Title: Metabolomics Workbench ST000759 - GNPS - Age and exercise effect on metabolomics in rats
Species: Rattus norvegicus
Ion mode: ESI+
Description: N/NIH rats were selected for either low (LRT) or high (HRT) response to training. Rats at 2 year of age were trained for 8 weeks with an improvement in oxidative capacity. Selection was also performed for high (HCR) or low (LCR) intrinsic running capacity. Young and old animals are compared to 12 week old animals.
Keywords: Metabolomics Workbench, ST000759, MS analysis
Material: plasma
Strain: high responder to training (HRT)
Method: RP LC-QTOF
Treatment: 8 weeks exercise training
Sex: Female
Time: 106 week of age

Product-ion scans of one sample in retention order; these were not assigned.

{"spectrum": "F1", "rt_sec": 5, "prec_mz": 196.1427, "msms": [[55.945,93],[69.962,97],[71.939,56],[73.027,170],[84.075,84],[95.017,57],[102.126,75],[112.046,645],[113.945,407],[133.062,57],[136.045,145],[137.065,63],[137.098,165],[138.101,78],[154.053,124],[154.090,999],[154.968,511],[178.121,66],[179.063,111],[179.082,155],[179.096,133],[179.114,122]]}

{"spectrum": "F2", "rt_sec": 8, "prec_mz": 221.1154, "msms": [[62.980,325],[82.996,495],[98.972,714],[100.970,999],[101.003,463],[101.044,206],[102.961,281],[137.037,192],[143.009,184],[143.050,454],[160.001,233],[160.993,312],[161.025,975],[161.088,520],[162.921,301],[165.081,303],[179.048,219],[179.078,288],[193.147,456],[203.070,482],[203.099,395],[206.087,324]]}

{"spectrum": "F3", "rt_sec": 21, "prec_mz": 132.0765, "msms": [[68.049,21],[69.068,22],[86.060,46],[86.094,252],[87.053,52],[87.077,29],[90.052,999],[114.062,52],[115.047,41]]}

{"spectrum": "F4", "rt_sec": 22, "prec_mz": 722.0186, "msms": [[112.895,232],[114.893,312],[136.939,347],[218.945,246],[276.902,172],[278.899,390],[292.877,482],[294.873,999],[295.877,352],[300.946,340],[316.922,325],[458.883,392],[459.884,452],[474.850,171],[525.918,194],[540.887,260],[541.885,660],[556.859,223],[557.861,468],[563.932,188],[623.897,732],[639.858,168]]}

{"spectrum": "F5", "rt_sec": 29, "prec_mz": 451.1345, "msms": [[112.899,9],[155.074,27],[156.072,17],[217.104,13],[231.069,13],[275.066,12],[308.960,15],[331.134,36],[352.882,11],[353.090,13],[368.854,25],[369.061,9],[377.090,24],[387.199,25],[390.190,20],[390.918,13],[395.102,44],[433.147,16],[433.222,18],[434.154,12],[434.211,289],[451.134,999]]}

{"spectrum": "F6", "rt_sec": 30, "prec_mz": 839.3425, "msms": [[425.136,370],[453.167,999],[839.340,123]]}

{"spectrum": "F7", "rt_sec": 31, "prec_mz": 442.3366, "msms": [[59.051,65],[117.090,79],[175.133,111],[233.172,81],[291.220,30],[327.201,38],[393.751,32],[425.312,941],[442.336,999]]}

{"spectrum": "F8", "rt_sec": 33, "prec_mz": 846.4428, "msms": [[119.085,139],[135.079,49],[281.138,105],[295.117,29],[397.200,32],[415.210,999],[432.237,450],[846.442,192]]}

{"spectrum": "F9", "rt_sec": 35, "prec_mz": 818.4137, "msms": [[119.085,109],[135.080,29],[281.138,49],[387.180,269],[404.207,176],[415.212,999],[432.238,571],[818.413,339]]}

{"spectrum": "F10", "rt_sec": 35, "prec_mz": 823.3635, "msms": [[409.162,259],[437.193,999],[453.167,31],[823.368,327]]}

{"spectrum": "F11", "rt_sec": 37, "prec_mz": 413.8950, "msms": [[88.113,999],[119.084,109],[119.095,36],[129.052,38],[133.064,187],[251.188,212],[263.122,108],[280.128,168]]}

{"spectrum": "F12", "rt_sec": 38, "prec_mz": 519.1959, "msms": [[437.194,999],[459.176,30],[519.193,193]]}

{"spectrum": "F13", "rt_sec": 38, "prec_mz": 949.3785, "msms": [[437.202,29],[453.167,999],[475.147,40],[535.170,323],[535.211,29],[867.383,57],[889.347,62],[889.377,28],[949.378,310]]}

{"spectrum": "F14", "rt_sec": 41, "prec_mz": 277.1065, "msms": [[55.054,45],[55.064,63],[93.074,35],[95.085,36],[98.975,440],[101.060,67],[133.061,239],[135.119,71],[143.104,109],[149.023,45],[151.071,217],[155.979,61],[156.933,84],[157.014,715],[159.028,123],[216.979,72],[217.077,180],[218.151,72],[235.111,93],[235.139,37],[260.208,79],[277.104,999]]}

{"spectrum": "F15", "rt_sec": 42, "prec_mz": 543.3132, "msms": [[84.084,54],[87.061,48],[119.086,32],[129.060,75],[129.100,771],[129.137,238],[133.087,66],[177.114,59],[184.066,30],[239.149,57],[283.175,50],[327.214,53],[328.192,40],[328.207,251],[437.189,780],[453.149,31],[454.170,126],[481.157,65],[490.150,171],[526.397,101],[526.418,51],[543.314,999]]}

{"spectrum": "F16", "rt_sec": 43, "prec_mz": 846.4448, "msms": [[119.085,122],[135.080,39],[281.138,84],[295.117,24],[397.200,26],[415.211,999],[432.238,398],[846.443,166]]}

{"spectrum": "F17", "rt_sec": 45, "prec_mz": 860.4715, "msms": [[119.085,89],[133.100,48],[281.139,31],[295.152,39],[415.210,238],[429.190,20],[429.228,999],[432.238,107],[437.196,32],[445.252,46],[446.102,23],[446.254,638],[453.168,31],[454.169,23],[474.275,66]]}

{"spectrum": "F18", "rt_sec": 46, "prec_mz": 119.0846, "msms": [[50.019,42],[51.026,39],[59.052,999],[60.048,26],[65.040,71],[77.040,156],[78.048,71],[79.061,32],[91.055,286],[93.072,26],[102.093,41],[103.056,85],[104.062,97],[115.050,22],[115.057,24],[117.069,136],[119.087,960]]}

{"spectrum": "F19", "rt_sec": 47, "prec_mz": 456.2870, "msms": [[59.061,17],[88.113,633],[421.331,24],[438.880,24],[439.328,148],[456.287,999]]}

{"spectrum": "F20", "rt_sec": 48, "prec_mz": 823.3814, "msms": [[408.185,26],[409.170,283],[437.194,999],[438.197,33],[439.203,22],[453.168,103],[454.171,46],[455.169,106],[823.378,607]]}

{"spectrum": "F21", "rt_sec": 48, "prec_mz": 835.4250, "msms": [[287.148,23],[421.219,999],[437.194,404],[453.167,20],[835.418,603]]}

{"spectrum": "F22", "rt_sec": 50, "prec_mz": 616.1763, "msms": [[89.060,5],[117.089,6],[133.086,10],[177.112,6],[230.249,10],[459.282,14],[498.153,15],[557.166,110],[599.436,44],[616.176,999]]}

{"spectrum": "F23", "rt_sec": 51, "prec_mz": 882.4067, "msms": [[100.114,44],[119.085,31],[415.205,25],[415.224,43],[437.190,138],[453.172,203],[454.171,188],[455.161,34],[456.180,27],[466.257,34],[467.182,730],[468.188,654],[468.286,473],[468.323,64],[484.307,63],[485.178,35],[496.206,21],[498.299,21],[514.262,29],[514.315,999],[865.428,28],[865.594,37]]}

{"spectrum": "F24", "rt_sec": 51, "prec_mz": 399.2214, "msms": [[83.050,45],[119.086,223],[175.011,25],[180.981,23],[199.075,33],[220.125,40],[227.046,57],[235.149,74],[243.098,20],[256.965,136],[283.110,44],[287.067,255],[299.162,71],[321.211,23],[338.970,343],[339.116,21],[343.130,999]]}

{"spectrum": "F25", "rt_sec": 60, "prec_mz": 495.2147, "msms": [[86.098,18],[104.107,39],[105.111,16],[124.999,26],[184.073,580],[185.076,178],[258.107,16],[361.091,14],[435.151,39],[435.164,17],[437.190,24],[477.320,156],[495.215,999]]}

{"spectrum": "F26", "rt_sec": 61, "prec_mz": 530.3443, "msms": [[74.101,106],[88.113,999],[102.125,47],[104.109,171],[184.073,658],[363.240,71],[372.226,54],[373.225,54],[474.137,81],[512.289,63],[512.322,126],[513.255,84],[513.372,63],[513.403,168]]}

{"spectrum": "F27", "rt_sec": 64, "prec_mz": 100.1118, "msms": [[53.045,32],[55.057,999],[58.070,34],[83.087,819],[100.114,930]]}

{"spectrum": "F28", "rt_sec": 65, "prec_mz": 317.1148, "msms": [[98.975,16],[136.922,5],[147.117,5],[152.929,5],[155.139,8],[162.142,6],[196.916,26],[196.951,8],[236.241,5],[246.231,13],[256.965,119],[264.242,44],[282.250,166],[300.256,32],[300.267,21],[317.115,999]]}

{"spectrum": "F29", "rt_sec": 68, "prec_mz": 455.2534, "msms": [[59.062,559],[88.110,26],[119.084,25],[301.139,12],[335.158,13],[392.316,14],[395.115,57],[455.255,999]]}

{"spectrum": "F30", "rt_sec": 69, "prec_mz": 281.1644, "msms": [[57.071,72],[58.075,24],[84.083,36],[98.974,57],[100.975,42],[121.029,38],[122.030,34],[123.036,28],[127.086,25],[149.022,552],[150.026,834],[151.028,999],[159.032,71],[161.002,35],[161.033,75],[168.038,37],[198.088,40],[206.089,78],[207.091,197],[225.098,32],[263.238,54],[281.165,430]]}

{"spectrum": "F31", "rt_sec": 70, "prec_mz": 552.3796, "msms": [[104.107,22],[184.072,127],[274.270,38],[476.313,46],[494.323,999],[552.372,183]]}

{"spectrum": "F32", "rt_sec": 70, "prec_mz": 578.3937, "msms": [[184.072,218],[502.330,51],[520.340,999],[566.324,21],[578.391,152]]}

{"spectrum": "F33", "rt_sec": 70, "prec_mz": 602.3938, "msms": [[104.107,21],[184.073,137],[526.328,57],[544.340,999],[602.392,138]]}

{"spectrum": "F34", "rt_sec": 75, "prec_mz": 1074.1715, "msms": [[104.111,12],[483.239,77],[507.240,27],[507.253,12],[520.341,48],[521.352,17],[526.315,17],[542.325,380],[543.326,210],[544.339,64],[545.337,22],[558.291,31],[566.317,129],[567.315,64],[568.343,13],[582.285,13],[623.444,27],[1061.654,417],[1061.706,18],[1062.655,422],[1063.678,176],[1074.157,999]]}

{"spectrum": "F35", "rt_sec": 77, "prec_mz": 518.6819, "msms": [[88.113,348],[104.116,84],[146.984,450],[184.074,999],[313.275,839],[455.178,88],[456.182,264],[459.233,88],[459.260,706],[483.377,181]]}

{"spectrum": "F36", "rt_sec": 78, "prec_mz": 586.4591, "msms": [[87.049,9],[89.061,19],[89.067,10],[133.086,44],[177.110,21],[184.071,14],[283.176,14],[287.252,13],[309.198,10],[327.206,9],[415.256,182],[445.242,7],[456.227,14],[504.303,33],[507.250,10],[527.231,10],[531.260,7],[545.331,8],[556.316,17],[569.427,83],[569.779,8],[586.451,999]]}

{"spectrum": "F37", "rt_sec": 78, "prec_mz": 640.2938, "msms": [[104.109,16],[203.006,38],[262.082,72],[337.278,10],[477.169,35],[483.238,43],[499.222,71],[520.331,12],[521.199,21],[524.255,21],[537.134,21],[537.192,247],[542.319,232],[558.298,486],[566.314,26],[580.280,51],[623.452,18],[640.293,999]]}

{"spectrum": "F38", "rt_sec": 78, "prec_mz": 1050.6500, "msms": [[482.316,7],[502.344,5],[518.324,6],[520.339,57],[521.345,5],[534.359,7],[542.318,38],[543.329,5],[544.340,12],[545.347,6],[568.331,6],[569.342,7],[958.546,6],[1015.681,5],[1037.637,11],[1039.668,164],[1047.293,6],[1050.655,999]]}

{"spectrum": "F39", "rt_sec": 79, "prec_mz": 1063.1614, "msms": [[104.108,6],[184.074,13],[483.248,13],[484.255,8],[502.330,9],[520.338,88],[521.342,11],[526.325,5],[534.358,7],[542.324,36],[543.324,28],[544.339,71],[566.319,7],[623.440,6],[1039.674,51],[1040.677,48],[1059.728,5],[1059.788,6],[1061.653,61],[1063.156,999]]}

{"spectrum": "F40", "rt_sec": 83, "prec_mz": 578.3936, "msms": [[104.107,24],[184.073,109],[502.329,68],[520.341,999],[578.393,141]]}

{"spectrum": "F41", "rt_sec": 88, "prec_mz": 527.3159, "msms": [[104.106,52],[162.947,11],[184.073,138],[219.170,35],[222.085,12],[312.121,12],[313.272,11],[319.199,11],[424.246,13],[438.250,12],[443.249,11],[455.185,16],[468.278,51],[478.331,26],[492.300,18],[492.321,11],[497.777,17],[502.328,33],[510.320,175],[518.330,25],[519.329,11],[527.317,999]]}

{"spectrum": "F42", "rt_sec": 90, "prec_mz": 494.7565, "msms": [[104.108,142],[124.998,103],[184.074,999],[398.308,184],[476.313,151],[478.319,202]]}

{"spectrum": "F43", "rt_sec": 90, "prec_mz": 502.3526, "msms": [[86.102,7],[88.112,6],[89.060,7],[104.106,29],[121.067,8],[131.008,10],[133.083,10],[161.018,21],[165.089,6],[177.110,8],[247.205,9],[291.233,18],[313.273,34],[319.282,16],[359.204,41],[361.271,10],[399.250,30],[443.274,277],[484.276,7],[485.346,108],[502.347,999]]}

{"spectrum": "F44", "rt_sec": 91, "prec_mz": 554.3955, "msms": [[104.108,31],[184.073,168],[478.330,88],[496.339,999],[554.394,134]]}

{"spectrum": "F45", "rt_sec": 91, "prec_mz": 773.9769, "msms": [[104.107,41],[459.254,119],[475.220,87],[518.324,448],[519.336,43],[534.296,999],[671.177,65],[714.259,25],[773.976,217]]}

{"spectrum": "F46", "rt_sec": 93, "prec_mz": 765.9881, "msms": [[104.107,22],[459.250,242],[518.323,999],[765.989,228]]}

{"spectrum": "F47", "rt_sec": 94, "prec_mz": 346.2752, "msms": [[98.984,102],[119.085,29],[121.064,11],[131.084,16],[135.114,15],[145.095,26],[147.112,9],[159.077,9],[174.991,45],[175.147,9],[176.990,34],[187.147,13],[207.133,9],[221.144,7],[251.001,41],[252.996,48],[285.070,22],[311.220,11],[311.251,9],[329.002,204],[329.072,9],[346.275,999]]}

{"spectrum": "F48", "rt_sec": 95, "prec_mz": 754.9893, "msms": [[104.106,48],[184.072,69],[459.249,204],[478.328,60],[496.340,793],[518.322,999],[754.991,445]]}

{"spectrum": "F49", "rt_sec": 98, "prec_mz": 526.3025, "msms": [[88.115,54],[89.061,32],[104.106,163],[133.093,44],[146.980,35],[184.070,89],[185.074,144],[186.072,111],[186.083,98],[262.079,62],[287.253,49],[327.205,87],[385.277,57],[459.233,225],[459.253,62],[465.233,41],[466.140,197],[475.224,199],[508.371,108],[509.404,315],[518.328,815],[526.306,999]]}

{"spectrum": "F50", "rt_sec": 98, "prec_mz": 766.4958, "msms": [[104.107,28],[459.246,263],[460.248,77],[518.321,999],[519.324,497],[544.339,20],[766.488,465]]}

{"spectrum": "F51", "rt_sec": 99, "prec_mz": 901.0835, "msms": [[104.109,81],[459.251,85],[475.219,23],[518.324,407],[518.359,12],[519.337,30],[534.294,47],[536.289,18],[544.335,92],[545.347,12],[714.312,28],[773.968,164],[779.493,15],[845.377,64],[845.412,31],[901.083,999]]}

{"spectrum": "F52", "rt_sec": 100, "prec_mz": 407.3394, "msms": [[57.073,51],[88.121,25],[89.061,198],[98.983,27],[98.991,27],[100.115,54],[123.114,59],[133.087,334],[149.023,82],[151.100,27],[155.010,344],[177.120,36],[239.150,738],[253.249,85],[281.054,90],[317.140,238],[324.176,48],[347.147,150],[407.341,999]]}

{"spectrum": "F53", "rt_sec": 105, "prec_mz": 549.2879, "msms": [[59.063,86],[104.104,10],[124.998,7],[162.948,7],[166.063,7],[184.072,119],[185.077,28],[336.189,13],[435.165,15],[435.186,8],[489.237,8],[490.246,46],[491.249,13],[493.222,9],[504.347,35],[505.351,8],[514.335,16],[519.254,10],[531.355,27],[532.199,11],[532.378,7],[549.292,999]]}

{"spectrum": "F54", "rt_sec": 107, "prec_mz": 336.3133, "msms": [[57.075,22],[71.087,22],[89.061,283],[133.086,95],[150.033,24],[151.097,999],[301.289,63],[319.289,658]]}

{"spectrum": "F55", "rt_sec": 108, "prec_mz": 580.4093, "msms": [[104.107,22],[184.073,114],[504.345,71],[522.357,999],[580.409,164]]}

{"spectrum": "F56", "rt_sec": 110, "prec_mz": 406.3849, "msms": [[67.059,26],[81.071,29],[88.113,999],[117.073,29],[127.089,30],[155.107,29],[195.139,129],[207.040,51],[212.137,28],[223.064,40],[249.071,40],[279.238,94],[281.049,62],[305.163,22],[305.210,39],[319.189,63],[323.178,33],[346.188,42],[346.218,48],[371.307,43],[389.109,25],[389.284,187]]}

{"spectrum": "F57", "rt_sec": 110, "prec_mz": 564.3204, "msms": [[74.098,17],[100.113,108],[119.087,57],[133.066,36],[220.124,45],[223.148,25],[235.149,243],[237.164,54],[279.125,44],[299.118,18],[313.135,32],[331.148,158],[413.198,102],[427.179,19],[435.172,18],[465.221,98],[505.234,30],[529.254,18],[532.341,23],[546.317,42],[547.271,172],[564.324,999]]}

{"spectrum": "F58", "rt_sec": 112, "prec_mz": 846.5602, "msms": [[104.107,13],[184.074,11],[397.207,16],[415.213,40],[437.197,10],[457.291,20],[463.220,79],[473.273,13],[485.266,79],[516.372,15],[531.279,29],[532.339,90],[544.337,322],[548.314,21],[564.309,17],[566.273,24],[566.325,63],[706.417,14],[829.370,12],[829.575,12],[829.597,24],[846.553,999]]}

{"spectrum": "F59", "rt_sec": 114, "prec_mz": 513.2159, "msms": [[184.071,27],[185.076,20],[186.079,21],[457.151,999],[495.352,25],[513.212,418]]}

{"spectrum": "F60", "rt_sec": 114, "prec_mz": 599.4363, "msms": [[104.105,41],[184.071,93],[219.170,63],[319.194,999],[364.174,27],[371.226,32],[435.247,25],[436.247,60],[470.234,47],[492.348,32],[493.356,43],[494.352,27],[510.355,49],[511.355,128],[512.363,307],[526.307,33],[533.344,44],[539.248,33],[581.242,40],[581.372,69],[582.365,23],[599.436,868]]}
